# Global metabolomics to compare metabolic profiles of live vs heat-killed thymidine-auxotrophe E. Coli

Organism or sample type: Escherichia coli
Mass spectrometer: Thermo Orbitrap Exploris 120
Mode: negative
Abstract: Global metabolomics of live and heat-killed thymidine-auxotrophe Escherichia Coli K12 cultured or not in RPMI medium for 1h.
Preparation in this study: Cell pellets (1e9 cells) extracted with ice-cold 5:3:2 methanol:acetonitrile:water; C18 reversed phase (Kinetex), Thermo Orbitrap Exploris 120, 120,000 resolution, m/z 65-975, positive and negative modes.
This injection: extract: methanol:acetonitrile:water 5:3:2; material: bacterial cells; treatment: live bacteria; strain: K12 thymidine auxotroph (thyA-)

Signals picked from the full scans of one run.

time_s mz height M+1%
32 505.989 1.3e5 -
32 794.619 1.2e5 109
32 377.034 1.1e5 23
32 616.831 1.1e5 92
32 657.834 8.9e4 120
32 562.813 6.8e4 70
32 371.538 6.7e4 -
32 326.927 6.4e4 -
32 100.934 6.3e4 -
32 542.103 6.6e5 21
32 71.014 5.7e5 -
32 73.029 2.8e5 -
32 305.069 2.3e5 20
32 206.968 2.1e5 -
32 864.245 1.7e5 55
32 174.041 1.6e5 -
32 611.145 1.4e5 30
32 262.973 1.4e5 -
32 214.929 1.3e5 -
32 276.988 1.1e5 -
32 135.019 8.5e4 -
32 230.530 8.3e4 -
32 386.016 7.7e4 -
32 670.849 6.4e4 -
32 945.272 6.3e4 95
32 302.534 4.9e5 22
32 442.017 2.6e5 11
32 587.030 1.3e5 -
32 628.057 1.3e5 -
32 783.220 1.0e5 74
32 67.342 1.0e5 -
32 243.062 9.0e4 -
33 73.029 4.8e5 -
33 141.017 4.4e5 -
33 232.940 2.3e5 -
33 432.558 1.5e5 33
33 346.024 7.3e4 -
33 216.945 3.0e5 -
33 191.020 2.8e5 -
33 590.080 2.2e5 18
33 216.854 1.9e5 -
33 547.037 8.5e4 -
33 618.086 6.0e5 20
33 836.630 1.4e5 112
33 259.022 4.3e5 8
33 289.033 4.1e5 -
33 303.049 2.9e5 -
33 270.932 2.0e5 -
33 285.911 1.6e5 -
33 296.820 1.4e5 -
33 164.957 1.1e5 -
33 267.900 1.1e5 -
33 328.937 7.0e4 -
34 370.979 3.6e5 -
34 229.012 2.5e5 -
34 356.999 1.2e5 -
34 261.038 1.2e5 -
34 212.910 1.1e5 -
34 213.908 1.1e5 -
34 334.958 1.0e5 -
34 789.780 8.6e4 -
34 491.038 8.3e4 -
34 420.022 7.0e5 8
34 547.074 5.7e5 23
34 352.968 4.2e5 -
34 266.005 2.3e5 -
34 517.998 1.1e5 -
34 446.820 1.0e5 -
34 387.010 1.0e5 -
34 523.999 9.1e4 -
34 385.818 7.5e4 -
34 840.045 7.5e4 -
34 401.025 6.1e4 -
34 216.928 6.7e5 -
34 314.905 5.9e5 -
34 343.091 4.9e5 -
34 213.088 4.2e5 16
34 412.882 3.9e5 -
34 329.076 3.4e5 -
34 102.056 3.2e5 -
34 390.900 3.2e5 -
34 198.918 3.0e5 -
34 268.983 2.6e5 -
34 210.910 2.4e5 -
34 150.890 2.0e5 -
34 447.818 1.6e5 -
34 286.843 1.2e5 -
34 230.007 1.0e5 -
34 510.859 8.3e4 -
34 532.841 8.1e4 -
34 423.055 8.1e4 -
34 112.937 7.9e4 -
34 336.888 7.8e4 -
34 214.996 7.5e4 -
34 338.989 7.3e4 -
34 326.989 7.1e4 -
34 203.067 6.2e4 -
34 87.009 5.6e5 -
34 158.925 3.7e5 -
34 267.072 3.4e5 -
34 193.035 3.0e5 -
34 264.952 2.8e5 -
34 174.041 2.4e5 -
34 401.016 1.9e5 -
34 277.033 1.9e5 -
34 85.029 1.8e5 -
34 290.099 1.7e5 -
34 445.105 1.7e5 -
34 209.067 1.7e5 -
34 233.078 1.6e5 -
34 138.890 1.5e5 -
34 198.893 1.5e5 -
34 289.838 1.1e5 -
34 180.900 9.4e4 -
34 288.839 8.9e4 -
34 179.892 8.8e4 -
34 208.867 7.2e4 -
35 197.895 6.1e5 13
35 137.892 5.4e5 -
35 92.928 4.9e5 -
35 105.019 4.8e5 -
35 147.030 4.0e5 -
35 246.098 4.0e5 -
35 161.046 3.7e5 -
35 260.089 3.6e5 18
35 225.841 3.5e5 -
35 208.962 3.4e5 -
35 213.017 3.3e5 -
35 145.014 3.1e5 -
35 129.019 3.1e5 -
35 335.039 2.5e5 -
35 165.040 2.5e5 -
35 371.097 2.4e5 -
35 287.841 2.3e5 -
35 99.926 2.2e5 -
35 149.046 2.2e5 -
35 287.054 2.0e5 -
35 287.089 1.8e5 -
35 422.954 1.8e5 -
35 152.996 1.7e5 -
35 258.038 1.7e5 -
35 509.022 1.7e5 -
35 257.078 1.6e5 -
35 206.870 1.6e5 -
35 281.091 1.5e5 -
35 304.115 1.5e5 -
35 255.028 1.4e5 -
35 180.860 1.2e5 -
35 380.939 1.2e5 -
35 158.939 1.2e5 -
35 215.014 1.2e5 -
35 224.843 1.1e5 -
35 146.962 1.1e5 -
35 491.011 1.1e5 -
35 88.988 1.1e5 -
35 187.098 8.5e4 -
35 274.872 8.5e4 -
35 114.020 6.3e4 -
35 173.046 6.2e4 -
35 162.839 7.0e5 -
35 255.110 4.1e5 -
35 189.864 3.9e5 -
35 219.051 3.8e5 -
35 221.067 3.7e5 -
35 188.866 3.6e5 -
35 75.009 3.3e5 -
35 347.032 3.1e5 -
35 207.051 2.7e5 -
35 309.097 2.4e5 -
35 72.993 2.3e5 -
35 243.028 2.1e5 -
35 227.838 2.1e5 -
35 164.836 2.0e5 -
35 80.975 1.7e5 -
35 169.831 1.5e5 -
35 191.861 1.5e5 -
35 254.913 1.5e5 -
35 159.965 1.3e5 -
35 349.054 1.2e5 -
35 65.345 1.2e5 -
35 109.041 1.2e5 -
35 228.088 1.2e5 -
35 311.094 1.0e5 -
35 205.035 9.5e4 -
35 203.092 8.0e4 -
35 131.035 7.6e4 -
35 198.809 6.8e4 -
35 89.024 6.9e5 -
35 410.027 2.4e5 -
35 164.838 2.1e5 -
35 210.931 1.8e5 -
35 272.025 1.5e5 -
35 243.062 1.4e5 -
35 460.028 1.3e5 -
35 577.084 1.2e5 -
35 308.099 1.2e5 -
35 254.078 1.2e5 -
35 348.087 9.3e4 -
35 211.001 8.5e4 -
35 290.088 8.1e4 -
35 188.056 8.1e4 -
35 177.860 7.1e4 -
35 189.040 6.8e4 -
35 160.842 6.2e5 -
35 405.011 6.0e5 -
35 338.066 4.4e5 -
35 502.030 2.9e5 -
35 76.519 2.6e5 -
35 304.061 2.3e5 -
35 805.232 1.3e5 -
35 259.808 1.3e5 -
35 257.811 1.0e5 -
35 724.205 9.1e4 -
35 146.867 6.2e4 -
36 613.160 6.5e5 -
36 406.002 4.8e5 -
36 160.061 4.6e5 -
36 386.097 2.3e5 -
36 215.067 2.2e5 -
36 524.013 1.6e5 -
36 362.994 1.5e5 -
36 211.929 1.5e5 -
36 327.076 1.5e5 -
36 256.094 1.1e5 -
36 572.069 9.9e4 -
36 143.071 9.5e4 -
36 398.971 9.5e4 -
36 495.183 9.3e4 -
36 212.104 9.2e4 -
36 213.926 8.6e4 -
36 186.887 8.0e4 -
36 163.061 7.0e4 -
36 111.020 2.8e5 -
36 74.025 1.2e5 -
36 220.960 7.8e4 -
36 155.866 6.6e5 -
36 159.078 6.2e5 -
36 546.090 4.6e5 -
36 156.925 4.6e5 -
36 320.092 3.9e5 -
36 448.017 3.8e5 -
36 377.086 2.6e5 -
36 96.922 2.6e5 -
36 204.004 2.2e5 -
36 136.918 1.1e5 -
36 187.885 7.6e4 -
37 386.017 6.7e5 -
37 310.102 5.0e5 -
37 152.884 2.1e5 -
37 274.887 2.1e5 -
37 394.043 1.7e5 -
37 258.913 2.6e5 -
37 324.922 2.4e5 -
37 244.898 2.1e5 -
37 336.074 2.1e5 -
37 396.046 2.0e5 -
37 326.901 1.8e5 -
37 88.040 1.7e5 -
37 340.916 1.7e5 -
37 410.062 1.6e5 -
37 98.025 1.4e5 -
37 350.040 1.4e5 -
37 256.934 1.2e5 -
37 404.532 1.2e5 -
37 244.916 1.2e5 -
37 168.028 1.1e5 -
37 203.057 1.0e5 -
37 344.032 9.9e4 -
37 310.906 9.9e4 -
37 341.109 9.1e4 -
37 206.968 6.5e4 -
37 282.958 6.2e5 -
37 164.957 5.9e5 -
37 334.951 4.8e5 -
37 252.947 3.3e5 -
37 145.098 2.7e5 -
37 246.960 2.4e5 -
37 338.937 2.3e5 -
37 432.948 2.2e5 -
37 254.926 2.2e5 -
37 336.948 2.0e5 -
37 350.089 1.7e5 -
37 336.930 1.6e5 -
37 242.918 1.6e5 -
37 340.934 1.4e5 -
37 171.029 1.3e5 -
37 420.940 1.2e5 -
37 432.043 1.1e5 -
37 254.944 1.1e5 -
37 418.933 9.4e4 -
37 340.896 8.7e4 -
37 185.043 8.4e4 -
37 170.043 8.3e4 -
37 418.028 8.3e4 -
37 232.944 8.3e4 -
37 528.967 7.8e4 -
37 426.982 7.0e5 -
37 262.976 6.6e5 -
37 430.969 6.6e5 -
37 444.985 6.0e5 -
37 268.942 4.8e5 -
37 508.985 4.4e5 -
37 446.943 4.3e5 -
37 428.059 4.3e5 -
37 260.976 4.1e5 -
37 414.043 3.8e5 -
37 416.954 3.6e5 -
37 512.972 3.6e5 -
37 364.961 3.4e5 -
37 526.988 3.3e5 -
37 345.016 3.3e5 -
37 364.979 3.2e5 -
37 498.957 3.0e5 -
37 198.976 2.9e5 -
37 350.945 2.8e5 -
37 282.976 2.8e5 -
37 213.086 2.5e5 -
37 594.976 2.4e5 -
37 608.991 2.4e5 -
37 268.960 2.3e5 -
37 432.927 2.0e5 -
37 184.960 1.9e5 -
37 446.964 1.9e5 -
37 580.960 1.9e5 -
37 514.931 1.8e5 -
37 446.982 1.8e5 -
37 330.964 1.7e5 -
37 413.003 1.7e5 -
37 783.026 1.6e5 -
37 366.937 1.5e5 -
37 494.970 1.4e5 -
37 412.967 1.4e5 -
37 380.953 1.4e5 -
37 410.987 1.4e5 -
37 500.953 1.3e5 -
37 576.973 1.2e5 -
37 514.951 1.2e5 -
37 478.975 1.2e5 -
37 418.950 1.2e5 -
37 514.969 1.2e5 -
37 495.006 1.1e5 -
37 706.968 1.1e5 -
37 200.973 1.1e5 -
37 544.959 1.0e5 -
37 186.939 9.7e4 -
37 124.002 9.5e4 -
37 628.965 8.1e4 -
37 434.924 8.0e4 -
37 500.915 7.8e4 -
37 582.918 7.7e4 -
37 97.029 7.2e4 -
37 674.949 6.0e4 -
38 620.978 6.9e5 -
38 605.004 6.6e5 -
38 266.070 5.9e5 -
38 701.023 5.2e5 -
38 716.997 5.0e5 -
38 292.966 4.8e5 -
38 460.959 4.5e5 -
38 554.949 4.2e5 -
38 378.956 4.0e5 -
38 715.039 3.9e5 -
38 364.940 3.9e5 -
38 650.968 3.8e5 -
38 702.981 3.6e5 -
38 731.013 3.5e5 -
38 528.946 3.3e5 -
38 636.952 3.3e5 -
38 524.959 3.1e5 -
38 687.007 3.0e5 -
38 590.989 2.9e5 -
38 442.956 2.9e5 -
38 610.950 2.9e5 -
38 263.013 2.9e5 -
38 664.983 2.9e5 -
38 542.962 2.6e5 -
38 606.962 2.5e5 -
38 224.978 2.5e5 -
38 624.965 2.4e5 -
38 596.934 2.3e5 -
38 732.971 2.2e5 -
38 296.953 2.2e5 -
38 427.019 2.0e5 -
38 688.965 1.9e5 -
38 672.991 1.8e5 -
38 678.937 1.6e5 -
38 692.952 1.6e5 -
38 380.935 1.6e5 -
38 530.944 1.5e5 -
38 798.999 1.5e5 -
38 228.031 1.5e5 -
38 366.919 1.5e5 -
38 448.940 1.5e5 -
38 462.938 1.5e5 -
38 282.937 1.4e5 -
38 704.939 1.4e5 -
38 576.952 1.4e5 -
38 462.956 1.4e5 -
38 510.944 1.3e5 -
38 784.984 1.3e5 -
